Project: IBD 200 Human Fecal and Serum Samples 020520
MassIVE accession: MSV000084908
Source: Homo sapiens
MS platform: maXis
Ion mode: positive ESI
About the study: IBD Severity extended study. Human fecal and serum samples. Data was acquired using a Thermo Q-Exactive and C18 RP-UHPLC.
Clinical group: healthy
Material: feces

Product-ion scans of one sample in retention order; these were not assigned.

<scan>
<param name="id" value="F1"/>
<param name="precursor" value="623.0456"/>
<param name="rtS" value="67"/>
<mz_values>558.017 541.008 540.005 477.989 475.993 457.983 455.986 415.975 413.975 393.969 353.954 351.958 331.952 289.943</mz_values>
<intensity_values>34 12 100 34 19 5 16 14 10 17 5 7 7 5</intensity_values>
</scan>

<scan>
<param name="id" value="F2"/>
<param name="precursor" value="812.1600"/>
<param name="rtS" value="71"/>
<mz_values>644.011 195.098 192.120 191.117 161.076 160.074 148.074 134.059</mz_values>
<intensity_values>3 3 15 100 8 59 10 5</intensity_values>
</scan>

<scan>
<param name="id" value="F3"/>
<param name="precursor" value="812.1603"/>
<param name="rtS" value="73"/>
<mz_values>644.016 382.998 193.127 192.119 191.117 190.136 163.056 161.079 160.074 149.077 148.075</mz_values>
<intensity_values>3 2 4 10 100 2 2 9 72 3 17</intensity_values>
</scan>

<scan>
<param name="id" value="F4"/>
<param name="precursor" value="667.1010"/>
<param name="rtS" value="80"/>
<mz_values>623.030 622.031 558.020 540.007 400.177</mz_values>
<intensity_values>20 100 5 11 7</intensity_values>
</scan>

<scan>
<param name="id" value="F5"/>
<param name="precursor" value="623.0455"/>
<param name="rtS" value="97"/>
<mz_values>558.016 541.008 540.005 477.988 475.992 457.982 455.986 415.969 413.977 395.967 393.969 333.946 331.951 289.943</mz_values>
<intensity_values>36 14 100 36 21 8 13 13 12 5 15 5 9 5</intensity_values>
</scan>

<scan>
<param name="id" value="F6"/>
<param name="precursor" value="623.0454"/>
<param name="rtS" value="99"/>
<mz_values>558.015 541.010 540.005 477.988 475.991 457.984 455.987 415.973 413.976 393.970 353.956 351.958 331.952 289.944</mz_values>
<intensity_values>33 12 100 37 15 4 16 12 10 12 5 7 7 5</intensity_values>
</scan>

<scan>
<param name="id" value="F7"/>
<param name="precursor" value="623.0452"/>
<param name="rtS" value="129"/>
<mz_values>558.017 541.007 540.007 477.989 475.992 457.981 455.985 415.971 413.975 395.966 393.970 351.963 331.952 289.941</mz_values>
<intensity_values>34 12 100 34 23 6 16 16 12 5 18 7 9 6</intensity_values>
</scan>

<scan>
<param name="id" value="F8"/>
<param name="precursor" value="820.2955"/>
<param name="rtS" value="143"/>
<mz_values>649.229 644.007 488.172 487.174 326.116 325.111 163.055 145.047</mz_values>
<intensity_values>12 8 7 11 8 100 19 19</intensity_values>
</scan>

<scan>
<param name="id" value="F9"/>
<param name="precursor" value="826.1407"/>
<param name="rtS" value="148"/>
<mz_values>701.283 644.002 623.036 622.030 621.969 602.037 325.115 211.092 205.095 189.074 188.071</mz_values>
<intensity_values>3 8 10 100 4 3 4 4 4 5 20</intensity_values>
</scan>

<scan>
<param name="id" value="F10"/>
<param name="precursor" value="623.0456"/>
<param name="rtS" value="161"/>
<mz_values>558.018 541.008 540.005 478.989 477.988 475.993 457.980 455.989 415.974 413.975 393.970 351.958 331.956 269.937</mz_values>
<intensity_values>30 12 100 4 36 17 9 15 13 12 18 5 8 6</intensity_values>
</scan>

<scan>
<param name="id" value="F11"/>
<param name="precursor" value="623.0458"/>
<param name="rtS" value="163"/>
<mz_values>559.014 558.015 541.005 540.006 477.989 475.994 457.984 455.986 415.974 413.975 393.970 351.958 331.953</mz_values>
<intensity_values>4 43 14 100 40 25 7 18 13 15 18 7 9</intensity_values>
</scan>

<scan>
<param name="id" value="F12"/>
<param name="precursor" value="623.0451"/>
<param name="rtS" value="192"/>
<mz_values>558.014 541.008 540.005 478.990 477.989 475.992 457.982 455.986 415.973 413.976 393.969 353.955 351.957 331.951</mz_values>
<intensity_values>28 11 100 4 33 23 6 17 12 9 18 4 5 7</intensity_values>
</scan>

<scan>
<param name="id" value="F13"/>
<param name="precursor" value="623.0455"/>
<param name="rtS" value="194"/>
<mz_values>558.018 541.007 540.006 477.990 475.990 457.982 455.987 415.972 413.974 393.970 351.962 331.953</mz_values>
<intensity_values>30 11 100 29 16 5 14 14 10 17 5 9</intensity_values>
</scan>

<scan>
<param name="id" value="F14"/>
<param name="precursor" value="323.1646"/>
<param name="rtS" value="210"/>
<mz_values>220.080 205.015 182.080 165.076 164.070 137.080 136.075 124.075 122.058 121.097 121.061</mz_values>
<intensity_values>5 12 9 8 100 11 93 49 6 4 5</intensity_values>
</scan>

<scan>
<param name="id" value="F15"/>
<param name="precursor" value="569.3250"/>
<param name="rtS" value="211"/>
<mz_values>569.315</mz_values>
<intensity_values>100</intensity_values>
</scan>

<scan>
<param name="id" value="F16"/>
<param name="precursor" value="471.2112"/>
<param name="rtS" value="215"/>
<mz_values>426.208 425.196 213.090 205.047 195.076 187.075 175.074 162.062 161.058 149.059 133.063 105.069 95.051 95.010</mz_values>
<intensity_values>14 74 26 9 10 14 12 16 100 11 14 18 11 10</intensity_values>
</scan>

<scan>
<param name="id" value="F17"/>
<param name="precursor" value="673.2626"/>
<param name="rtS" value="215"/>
<mz_values>631.259 630.262 629.260 543.192 512.195 511.188 494.183 493.183 451.200 450.198 449.196 415.167 203.051 201.035</mz_values>
<intensity_values>4 12 15 4 6 15 11 39 5 12 15 6 100 6</intensity_values>
</scan>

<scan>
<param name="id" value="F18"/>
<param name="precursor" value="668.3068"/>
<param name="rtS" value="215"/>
<mz_values>629.259 623.026 622.027 587.186 569.165 511.195 493.179 471.194 449.190 425.201 376.177 375.182 203.051 161.063</mz_values>
<intensity_values>48 17 55 25 14 17 37 33 31 24 17 16 100 18</intensity_values>
</scan>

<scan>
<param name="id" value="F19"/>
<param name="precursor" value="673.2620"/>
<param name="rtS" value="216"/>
<mz_values>630.255 629.256 602.018 511.209 494.187 493.181 449.192 415.170 397.164 215.133 204.055 203.052</mz_values>
<intensity_values>12 25 6 10 5 26 16 5 3 3 7 100</intensity_values>
</scan>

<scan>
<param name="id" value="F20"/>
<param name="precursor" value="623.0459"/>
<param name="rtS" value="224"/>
<mz_values>558.016 541.005 540.005 478.983 477.987 475.993 457.983 455.987 415.969 413.977 393.969 351.960 331.952</mz_values>
<intensity_values>37 12 100 6 36 17 7 19 12 11 15 6 8</intensity_values>
</scan>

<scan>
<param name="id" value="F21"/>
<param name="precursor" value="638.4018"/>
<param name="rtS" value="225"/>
<mz_values>602.029 426.277 425.275 328.217 325.181 311.171 282.178 216.142 215.138 214.117 211.144 186.122 183.148 129.107</mz_values>
<intensity_values>3 5 15 3 3 16 4 10 100 20 18 17 14 3</intensity_values>
</scan>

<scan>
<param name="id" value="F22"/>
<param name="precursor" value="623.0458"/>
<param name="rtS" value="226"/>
<mz_values>558.018 541.006 540.006 478.987 477.990 475.992 457.984 455.988 415.973 413.976 393.971 331.952 289.944</mz_values>
<intensity_values>35 10 100 5 34 23 5 13 11 11 21 7 5</intensity_values>
</scan>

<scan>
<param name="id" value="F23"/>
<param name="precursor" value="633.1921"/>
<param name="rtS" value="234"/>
<mz_values>630.361 503.080 487.126 483.109 331.100 331.062 326.073 325.072 304.083 303.085 291.153 177.054 174.998 153.018</mz_values>
<intensity_values>8 7 22 37 100 9 10 29 15 38 7 14 7 10</intensity_values>
</scan>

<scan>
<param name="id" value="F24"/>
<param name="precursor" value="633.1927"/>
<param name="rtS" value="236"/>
<mz_values>503.080 483.114 476.123 431.066 419.057 332.097 331.100 325.064 303.093 179.033 153.017</mz_values>
<intensity_values>14 22 12 10 12 13 100 14 14 12 15</intensity_values>
</scan>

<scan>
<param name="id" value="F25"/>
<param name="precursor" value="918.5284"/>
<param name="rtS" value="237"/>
<mz_values>633.188 550.945 295.117</mz_values>
<intensity_values>100 78 75</intensity_values>
</scan>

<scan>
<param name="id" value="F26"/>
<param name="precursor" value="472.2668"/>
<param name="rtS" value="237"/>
<mz_values>470.748 462.236 437.051 394.126 229.154 144.080 70.064</mz_values>
<intensity_values>100 24 11 12 82 12 23</intensity_values>
</scan>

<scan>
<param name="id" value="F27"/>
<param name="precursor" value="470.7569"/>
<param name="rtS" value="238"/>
<mz_values>462.745 462.240 461.744 453.241 229.155 166.090 144.076</mz_values>
<intensity_values>31 57 100 41 73 36 39</intensity_values>
</scan>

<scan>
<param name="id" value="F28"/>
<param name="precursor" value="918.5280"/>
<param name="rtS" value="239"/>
<mz_values>918.505 918.360</mz_values>
<intensity_values>100 2</intensity_values>
</scan>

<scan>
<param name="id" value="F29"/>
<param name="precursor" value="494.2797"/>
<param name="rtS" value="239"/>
<mz_values>491.764 491.264 188.099 177.108 144.076 134.089 133.084 89.058</mz_values>
<intensity_values>40 73 44 40 100 46 56 40</intensity_values>
</scan>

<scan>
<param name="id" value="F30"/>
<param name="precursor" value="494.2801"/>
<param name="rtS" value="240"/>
<mz_values>375.108 166.089 159.052 133.085 89.058</mz_values>
<intensity_values>65 86 69 100 60</intensity_values>
</scan>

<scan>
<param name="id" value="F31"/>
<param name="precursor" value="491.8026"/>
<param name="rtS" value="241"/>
<mz_values>430.329 267.118 265.110 177.110 133.083 124.080 89.058</mz_values>
<intensity_values>78 41 44 41 100 55 62</intensity_values>
</scan>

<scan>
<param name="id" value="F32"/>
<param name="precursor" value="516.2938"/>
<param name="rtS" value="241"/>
<mz_values>514.281 513.770 513.276 436.175 401.173 287.090 255.134 177.114 166.089 144.075 133.084 89.059</mz_values>
<intensity_values>24 87 44 25 28 24 33 44 34 43 72 100</intensity_values>
</scan>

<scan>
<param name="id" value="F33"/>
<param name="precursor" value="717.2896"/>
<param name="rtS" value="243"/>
<mz_values>674.285 673.280 655.275 555.227 539.215 538.214 537.211 494.220 493.219 477.182 434.201 433.194 204.056 203.051</mz_values>
<intensity_values>9 29 13 19 14 23 100 28 72 9 8 24 8 56</intensity_values>
</scan>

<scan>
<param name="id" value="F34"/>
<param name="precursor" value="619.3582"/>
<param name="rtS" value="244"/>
<mz_values>558.018 541.009 540.006 478.990 477.990 475.991 457.980 455.986 415.971 413.977 393.968 351.959 331.954 289.941</mz_values>
<intensity_values>35 10 100 5 42 16 4 16 14 12 15 5 11 5</intensity_values>
</scan>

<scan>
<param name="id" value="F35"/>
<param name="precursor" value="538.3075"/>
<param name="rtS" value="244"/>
<mz_values>536.311 536.244 535.782 535.282 89.058</mz_values>
<intensity_values>55 40 72 83 100</intensity_values>
</scan>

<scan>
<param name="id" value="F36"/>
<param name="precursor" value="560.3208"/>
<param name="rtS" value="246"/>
<mz_values>557.833 557.306 247.109 244.128 232.127 210.116 188.100 177.111 166.089 144.076 135.082 133.085 89.059 67.016</mz_values>
<intensity_values>42 90 19 20 53 52 30 73 51 31 21 100 69 23</intensity_values>
</scan>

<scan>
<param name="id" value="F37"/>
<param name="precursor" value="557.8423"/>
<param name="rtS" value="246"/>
<mz_values>267.085 243.127 188.102 177.113 166.091 144.074 133.088 89.061</mz_values>
<intensity_values>20 25 23 37 43 37 100 38</intensity_values>
</scan>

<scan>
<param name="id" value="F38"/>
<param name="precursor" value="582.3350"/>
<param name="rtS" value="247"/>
<mz_values>579.819 579.316 579.220 414.047 232.128 210.113 188.103 177.112 175.025 166.090 151.047 144.076 133.083 89.061</mz_values>
<intensity_values>36 57 14 13 23 41 21 43 17 100 15 62 39 27</intensity_values>
</scan>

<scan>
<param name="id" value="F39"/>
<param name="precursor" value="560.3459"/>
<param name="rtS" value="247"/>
<mz_values>557.303 511.108 309.190 265.159 221.134 199.123 177.109 155.097 146.091 133.084 102.067 89.059 80.051 73.031</mz_values>
<intensity_values>9 6 16 8 9 7 24 22 17 100 28 43 8 9</intensity_values>
</scan>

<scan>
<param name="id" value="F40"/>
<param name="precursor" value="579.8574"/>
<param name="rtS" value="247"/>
<mz_values>577.303 376.851 349.194 265.162 221.135 210.113 188.101 177.110 166.090 144.076 133.085 89.059</mz_values>
<intensity_values>23 19 20 19 23 37 26 66 100 62 61 62</intensity_values>
</scan>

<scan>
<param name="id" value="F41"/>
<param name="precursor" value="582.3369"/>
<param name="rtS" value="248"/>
<mz_values>579.314 579.245 221.135 199.122 188.103 177.112 175.095 166.086 155.099 144.075 133.084 102.066 89.060</mz_values>
<intensity_values>14 10 19 14 17 45 10 11 28 20 100 20 41</intensity_values>
</scan>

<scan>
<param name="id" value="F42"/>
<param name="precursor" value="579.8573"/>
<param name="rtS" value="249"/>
<mz_values>233.154 210.113 188.099 177.111 166.088 155.099 146.090 144.075 134.088 133.083 124.077 117.092 89.059 87.043</mz_values>
<intensity_values>10 12 19 70 15 29 12 21 16 100 22 10 75 10</intensity_values>
</scan>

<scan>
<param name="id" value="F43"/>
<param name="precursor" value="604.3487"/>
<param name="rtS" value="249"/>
<mz_values>602.368 232.130 210.116 188.100 177.109 166.087 144.075 133.085 89.059</mz_values>
<intensity_values>40 20 31 36 33 63 100 53 67</intensity_values>
</scan>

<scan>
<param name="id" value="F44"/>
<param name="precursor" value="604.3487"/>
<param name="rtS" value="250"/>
<mz_values>601.834 601.333 510.010 188.101 178.115 177.112 166.090 144.074 133.085 89.059</mz_values>
<intensity_values>40 69 23 64 21 47 100 74 91 69</intensity_values>
</scan>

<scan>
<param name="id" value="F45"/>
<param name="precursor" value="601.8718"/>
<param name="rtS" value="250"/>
<mz_values>254.149 232.132 199.122 177.110 175.092 166.088 155.099 134.088 133.085 89.059 73.064</mz_values>
<intensity_values>22 25 29 29 23 100 29 24 71 38 35</intensity_values>
</scan>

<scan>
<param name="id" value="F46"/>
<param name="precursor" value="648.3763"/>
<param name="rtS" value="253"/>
<mz_values>646.372 645.002 367.157 283.175 254.137 232.138 221.142 210.114 188.104 177.112 175.096 166.087 133.084 89.060</mz_values>
<intensity_values>38 30 22 24 44 25 27 24 66 67 32 100 87 81</intensity_values>
</scan>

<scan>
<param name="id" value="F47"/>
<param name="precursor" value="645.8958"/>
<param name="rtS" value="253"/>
<mz_values>644.009 254.145 233.058 221.137 188.102 177.109 166.087 144.075 133.085</mz_values>
<intensity_values>100 5 6 6 9 13 14 15 27</intensity_values>
</scan>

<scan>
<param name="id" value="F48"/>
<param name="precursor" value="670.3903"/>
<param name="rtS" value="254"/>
<mz_values>667.348 659.887 622.025 438.257 256.876 254.142 232.127 210.115 188.097 177.111 166.089 144.076 133.084 89.060</mz_values>
<intensity_values>36 27 49 19 18 17 20 35 20 43 100 59 80 52</intensity_values>
</scan>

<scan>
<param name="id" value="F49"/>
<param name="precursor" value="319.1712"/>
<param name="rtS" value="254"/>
<mz_values>194.079 176.071 166.084 153.014 149.077 149.023 148.074 135.064 134.097 134.058 130.060 125.077 106.063</mz_values>
<intensity_values>22 15 23 6 15 5 100 12 5 31 5 6 14</intensity_values>
</scan>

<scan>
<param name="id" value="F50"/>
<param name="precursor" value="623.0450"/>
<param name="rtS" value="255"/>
<mz_values>558.016 541.011 540.007 478.990 477.988 475.992 455.987 415.971 413.976 393.969 353.956 331.952 289.945</mz_values>
<intensity_values>33 12 100 5 46 20 19 10 14 20 6 7 7</intensity_values>
</scan>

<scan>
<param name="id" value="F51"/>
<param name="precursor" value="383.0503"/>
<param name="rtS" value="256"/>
<mz_values>303.088 254.052 179.035 178.057 177.053 163.037 162.027 154.021 153.017 149.055 145.026 137.058 125.059 117.031</mz_values>
<intensity_values>46 4 21 16 97 4 7 9 100 4 12 6 5 7</intensity_values>
</scan>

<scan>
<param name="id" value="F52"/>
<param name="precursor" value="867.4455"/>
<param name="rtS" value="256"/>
<mz_values>593.334 565.253 561.750 442.192 441.181 440.176 437.173 304.166 303.171</mz_values>
<intensity_values>4 13 5 4 30 100 7 7 29</intensity_values>
</scan>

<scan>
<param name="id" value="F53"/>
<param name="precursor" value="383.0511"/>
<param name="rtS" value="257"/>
<mz_values>304.085 303.087 179.032 177.053 163.039 154.017 153.055 153.017 150.060 149.059 145.028 137.060 117.032 111.007</mz_values>
<intensity_values>5 16 9 82 8 4 5 100 4 9 14 6 5 4</intensity_values>
</scan>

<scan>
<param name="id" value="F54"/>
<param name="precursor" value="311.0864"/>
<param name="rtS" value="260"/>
<mz_values>311.082 245.100 173.057 157.078 156.075 156.011 154.061 141.049 125.061 109.046 108.043 93.055 92.048 65.037</mz_values>
<intensity_values>6 8 17 5 100 24 19 8 5 5 75 5 41 9</intensity_values>
</scan>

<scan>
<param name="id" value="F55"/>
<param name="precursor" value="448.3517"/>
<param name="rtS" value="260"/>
<mz_values>431.336 430.331 405.181 384.301 383.292 274.230 273.221 255.211 161.131 159.113 156.103 132.986 128.071 121.065</mz_values>
<intensity_values>32 100 5 7 12 6 42 10 29 6 5 5 7 6</intensity_values>
</scan>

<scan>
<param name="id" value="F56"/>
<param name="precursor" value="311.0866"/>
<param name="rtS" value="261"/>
<mz_values>245.103 230.079 173.056 157.080 156.076 156.011 154.060 141.052 127.049 125.057 124.050 108.043 92.048 65.038</mz_values>
<intensity_values>5 8 11 6 100 21 19 9 8 8 5 70 52 6</intensity_values>
</scan>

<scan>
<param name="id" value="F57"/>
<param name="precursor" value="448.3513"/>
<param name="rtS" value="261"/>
<mz_values>432.336 431.335 430.330 422.981 412.322 383.293 274.227 273.219 255.208 161.134 147.114 140.106 121.100 70.064</mz_values>
<intensity_values>4 24 100 4 6 5 4 19 11 11 7 3 6 5</intensity_values>
</scan>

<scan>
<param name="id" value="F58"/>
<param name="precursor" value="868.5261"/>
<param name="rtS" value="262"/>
<mz_values>566.267 565.260 469.245 441.179 440.179 305.174 304.170 303.171 291.168 180.102</mz_values>
<intensity_values>8 27 4 15 100 5 6 36 6 6</intensity_values>
</scan>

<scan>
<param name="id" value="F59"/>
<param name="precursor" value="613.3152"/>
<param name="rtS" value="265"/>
<mz_values>611.319 611.247 490.234 489.216 446.232 366.145 365.145 326.156 325.145 321.156 313.157 190.081 104.070</mz_values>
<intensity_values>5 5 9 7 5 22 100 4 12 7 11 4 5</intensity_values>
</scan>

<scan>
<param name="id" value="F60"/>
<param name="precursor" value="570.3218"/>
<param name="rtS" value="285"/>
<mz_values>511.292 510.286 492.279 472.344 464.255 463.250 454.334 413.324 412.322 394.311 365.279 353.179 256.211 255.211</mz_values>
<intensity_values>19 60 14 24 9 16 15 30 100 28 15 29 9 16</intensity_values>
</scan>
